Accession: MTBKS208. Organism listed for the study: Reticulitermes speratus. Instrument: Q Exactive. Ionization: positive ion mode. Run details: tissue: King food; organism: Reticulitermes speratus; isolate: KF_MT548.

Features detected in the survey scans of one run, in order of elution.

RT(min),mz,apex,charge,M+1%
26.87,235.1370,3.2e4,-,-
26.87,283.9360,2.6e4,-,-
26.87,388.2542,2.4e4,-,-
26.93,564.1968,2.5e4,-,-
26.93,255.1590,2.2e4,-,-
26.96,374.3266,2.1e4,-,-
26.98,399.3468,6.7e4,-,-
26.98,304.2819,4.2e4,-,-
26.98,444.4049,2.8e4,-,-
26.98,379.2493,2.8e4,-,-
26.98,287.1666,2.3e4,-,-
26.98,256.8770,2.1e4,-,-
27.06,414.4306,3.1e4,-,-
27.06,246.1337,2.5e4,-,-
27.06,441.8883,2.3e4,-,-
27.06,421.8203,2.2e4,-,-
27.06,488.7916,2.1e4,-,-
27.06,290.2305,2.1e4,-,-
27.09,416.3735,7.0e4,-,-
27.09,437.3028,2.3e4,-,-
27.09,400.3501,2.1e4,-,-
27.12,376.3788,3.2e4,-,-
27.12,434.3346,3.2e4,-,-
27.12,505.7834,2.1e4,-,-
27.17,323.9575,2.2e4,-,-
27.19,626.2350,2.2e4,-,-
27.23,533.3410,2.5e4,-,-
27.25,304.1779,5.7e4,-,-
27.25,334.2218,2.5e4,-,-
27.28,255.2317,3.3e4,-,-
27.28,265.2160,2.4e4,-,-
27.28,227.1640,2.2e4,-,-
27.30,433.3313,5.7e4,-,-
27.32,287.2083,4.1e4,-,-
27.32,547.5201,3.5e4,-,-
27.35,304.2246,4.8e4,-,-
27.39,458.2752,2.3e4,-,-
27.39,290.2312,2.1e4,-,-
27.42,304.1861,1.0e5,1,17
27.42,304.2000,5.6e4,-,-
